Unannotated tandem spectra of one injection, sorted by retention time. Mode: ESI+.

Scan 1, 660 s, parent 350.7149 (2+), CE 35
658.386 = 21; 657.382 = 52; 447.184 = 67; 429.172 = 35; 422.172 = 23; 421.168 = 100; 403.158 = 16; 311.190 = 14; 293.180 = 15; 228.979 = 16; 210.969 = 60; 192.958 = 27; 182.013 = 18; 172.953 = 24; 154.943 = 47; 136.932 = 67; 116.053 = 22; 57.070 = 10

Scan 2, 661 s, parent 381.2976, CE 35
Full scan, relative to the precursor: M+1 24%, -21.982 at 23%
381.299 = 100

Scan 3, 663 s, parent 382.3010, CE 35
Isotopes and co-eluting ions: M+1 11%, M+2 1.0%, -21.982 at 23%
382.303 = 100; 381.299 = 17

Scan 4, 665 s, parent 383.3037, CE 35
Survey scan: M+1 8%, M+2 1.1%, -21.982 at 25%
383.446 = 2; 383.305 = 100; 382.442 = 4; 382.303 = 33

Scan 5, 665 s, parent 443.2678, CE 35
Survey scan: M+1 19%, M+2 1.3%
443.270 = 26; 397.264 = 22; 373.263 = 1; 359.248 = 8; 355.254 = 11; 342.240 = 1; 341.238 = 100; 323.227 = 76; 177.007 = 1; 149.013 = 1; 131.002 = 4; 112.992 = 3; 98.976 = 1; 84.960 = 1; 56.965 = 8

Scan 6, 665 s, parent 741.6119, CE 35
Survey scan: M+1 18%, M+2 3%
383.306 = 51; 382.303 = 100; 381.299 = 67; 195.004 = 8

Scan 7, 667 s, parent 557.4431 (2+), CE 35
557.446 = 3; 415.275 = 6; 378.792 = 34; 378.291 = 100; 341.306 = 3; 341.238 = 10; 323.227 = 9; 245.661 = 3; 245.159 = 14; 223.050 = 6; 149.012 = 1; 131.002 = 4; 112.029 = 9; 95.086 = 2; 89.060 = 2; 85.102 = 2; 81.070 = 1; 71.086 = 3

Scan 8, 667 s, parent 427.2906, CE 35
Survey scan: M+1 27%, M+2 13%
427.292 = 48; 409.280 = 4; 361.281 = 5; 343.270 = 4; 341.305 = 3; 324.328 = 1; 161.030 = 100; 151.046 = 2; 147.051 = 2; 143.020 = 5; 133.035 = 23; 131.019 = 4; 115.025 = 2; 113.009 = 2; 90.055 = 3; 74.097 = 2; 71.086 = 2; 57.070 = 2

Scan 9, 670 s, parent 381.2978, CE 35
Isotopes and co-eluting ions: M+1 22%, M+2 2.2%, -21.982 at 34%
381.299 = 100; 172.952 = 1

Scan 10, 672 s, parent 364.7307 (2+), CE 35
686.418 = 15; 685.415 = 37; 463.214 = 7; 450.202 = 21; 449.199 = 100; 447.184 = 17; 431.189 = 28; 429.174 = 8; 393.173 = 8; 375.162 = 8; 311.190 = 6; 293.180 = 9; 228.979 = 14; 210.969 = 38; 192.958 = 21; 172.953 = 18; 154.942 = 45; 136.932 = 51

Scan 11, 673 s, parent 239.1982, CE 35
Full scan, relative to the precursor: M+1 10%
239.199 = 100; 159.062 = 16; 123.117 = 18; 112.909 = 15; 104.875 = 15; 89.060 = 18; 81.070 = 17; 72.890 = 13; 67.055 = 17; 66.988 = 15

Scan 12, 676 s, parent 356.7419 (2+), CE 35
707.284 = 31; 670.438 = 50; 669.437 = 100; 617.210 = 31; 503.489 = 32; 431.206 = 40; 215.315 = 34; 213.002 = 44; 211.944 = 34; 182.007 = 62; 156.975 = 59; 135.118 = 33; 117.417 = 32; 111.044 = 34; 110.418 = 32; 89.257 = 31; 71.086 = 54; 57.070 = 42

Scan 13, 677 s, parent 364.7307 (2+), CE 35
686.417 = 17; 685.414 = 38; 463.216 = 8; 450.203 = 19; 449.199 = 100; 447.183 = 14; 431.189 = 31; 429.173 = 8; 393.173 = 7; 375.162 = 8; 311.191 = 6; 293.180 = 10; 228.979 = 13; 210.969 = 37; 192.958 = 21; 172.953 = 18; 154.942 = 42; 136.932 = 49

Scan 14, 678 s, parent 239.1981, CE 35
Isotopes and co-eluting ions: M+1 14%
239.199 = 100; 228.924 = 19; 200.769 = 17; 199.018 = 19; 111.125 = 14

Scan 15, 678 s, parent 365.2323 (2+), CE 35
686.418 = 17; 685.414 = 39; 463.215 = 7; 450.203 = 20; 449.199 = 100; 447.184 = 15; 431.189 = 32; 429.173 = 7; 393.173 = 8; 375.162 = 10; 311.191 = 8; 293.180 = 9; 228.979 = 14; 210.969 = 42; 192.958 = 22; 172.953 = 21; 154.942 = 48; 136.932 = 58

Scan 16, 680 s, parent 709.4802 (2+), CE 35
869.478 = 10; 709.486 = 23; 572.209 = 23; 570.193 = 13; 550.493 = 25; 549.490 = 100; 529.166 = 12; 527.150 = 7; 449.200 = 19; 447.184 = 10; 431.188 = 8; 429.173 = 8; 308.946 = 7; 290.935 = 17; 95.086 = 13; 83.086 = 8; 81.070 = 12; 71.086 = 7

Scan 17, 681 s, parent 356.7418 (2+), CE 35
670.437 = 28; 669.435 = 30; 339.346 = 40; 338.343 = 100; 310.312 = 34; 182.006 = 18; 173.554 = 21; 156.975 = 28; 135.117 = 17; 121.853 = 16; 109.102 = 22; 97.102 = 28; 95.086 = 20; 83.086 = 38; 81.070 = 30; 71.086 = 36; 69.070 = 49; 57.070 = 37

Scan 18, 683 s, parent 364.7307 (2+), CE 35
686.418 = 15; 685.414 = 38; 450.203 = 19; 449.199 = 100; 447.184 = 16; 431.189 = 28; 429.173 = 9; 393.173 = 8; 375.162 = 8; 311.191 = 8; 293.180 = 8; 228.979 = 12; 210.969 = 35; 192.958 = 19; 172.953 = 25; 154.942 = 40; 136.932 = 48; 73.029 = 8

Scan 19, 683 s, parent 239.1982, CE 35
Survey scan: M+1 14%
239.199 = 100; 173.549 = 34; 133.520 = 12; 89.060 = 15; 81.144 = 11; 80.711 = 13; 78.434 = 11; 76.763 = 13; 66.755 = 11; 57.114 = 12

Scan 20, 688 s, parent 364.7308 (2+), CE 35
686.417 = 19; 685.415 = 38; 463.214 = 10; 450.203 = 22; 449.199 = 100; 447.184 = 19; 431.189 = 36; 429.173 = 8; 393.173 = 7; 375.162 = 10; 311.192 = 8; 293.180 = 10; 228.979 = 13; 210.969 = 37; 192.958 = 22; 172.953 = 20; 154.942 = 47; 136.932 = 55

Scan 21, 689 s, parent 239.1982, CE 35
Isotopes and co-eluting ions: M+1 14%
239.199 = 100; 229.853 = 10; 198.867 = 9; 145.958 = 9; 129.857 = 13; 114.110 = 10; 100.982 = 9; 93.028 = 10; 81.070 = 11

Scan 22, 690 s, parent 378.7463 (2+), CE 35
714.450 = 20; 713.446 = 34; 478.234 = 21; 477.231 = 100; 475.215 = 15; 460.223 = 9; 459.220 = 40; 457.203 = 8; 447.185 = 12; 429.172 = 8; 403.193 = 10; 293.181 = 9; 228.979 = 12; 210.969 = 44; 192.958 = 25; 172.953 = 22; 154.942 = 50; 136.932 = 55

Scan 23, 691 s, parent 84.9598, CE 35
80.237 = 96; 74.126 = 100; 56.987 = 95

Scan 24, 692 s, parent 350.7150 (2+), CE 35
658.387 = 15; 657.383 = 52; 450.203 = 15; 449.199 = 100; 447.185 = 12; 431.188 = 24; 429.173 = 11; 421.167 = 35; 419.152 = 13; 403.158 = 11; 375.161 = 11; 322.918 = 10; 228.980 = 22; 210.969 = 64; 192.958 = 30; 172.953 = 30; 154.942 = 62; 136.932 = 85

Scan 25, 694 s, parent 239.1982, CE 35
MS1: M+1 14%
239.199 = 100; 189.124 = 9; 94.006 = 10

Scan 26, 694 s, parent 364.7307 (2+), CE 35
686.417 = 16; 685.414 = 38; 463.214 = 8; 450.202 = 21; 449.199 = 100; 447.184 = 23; 431.189 = 28; 429.173 = 15; 393.173 = 9; 375.163 = 7; 311.190 = 6; 293.180 = 8; 228.979 = 15; 210.969 = 40; 192.958 = 20; 172.953 = 18; 154.942 = 50; 136.932 = 57

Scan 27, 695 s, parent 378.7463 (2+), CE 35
714.449 = 18; 713.445 = 40; 478.234 = 22; 477.231 = 100; 475.215 = 22; 460.223 = 7; 459.220 = 33; 457.204 = 13; 449.200 = 17; 447.184 = 14; 403.193 = 11; 293.180 = 9; 228.979 = 14; 210.969 = 49; 192.958 = 25; 172.953 = 25; 154.942 = 58; 136.932 = 71

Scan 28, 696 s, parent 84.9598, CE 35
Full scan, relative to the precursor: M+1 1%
78.496 = 95; 76.428 = 100; 62.445 = 81; 61.425 = 79; 57.279 = 85; 52.755 = 89

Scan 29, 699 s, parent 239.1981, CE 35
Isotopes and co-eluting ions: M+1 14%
239.199 = 100; 201.323 = 6; 178.662 = 6; 173.537 = 16; 152.410 = 6; 144.840 = 6; 111.566 = 7; 77.377 = 7; 65.117 = 7; 60.734 = 6

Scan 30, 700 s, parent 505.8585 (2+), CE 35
714.449 = 22; 713.446 = 69; 478.233 = 11; 477.231 = 81; 475.215 = 24; 459.220 = 30; 457.205 = 17; 449.199 = 23; 447.183 = 9; 431.189 = 10; 429.173 = 6; 403.194 = 9; 379.250 = 36; 378.748 = 100; 210.969 = 16; 192.958 = 16; 154.942 = 14; 136.932 = 17

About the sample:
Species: Vibrio cholerae
Acquired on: Thermo Fusion Orbitrap
Strain: N16961 background
Material: bacterial cells
Method: rp pos
Sample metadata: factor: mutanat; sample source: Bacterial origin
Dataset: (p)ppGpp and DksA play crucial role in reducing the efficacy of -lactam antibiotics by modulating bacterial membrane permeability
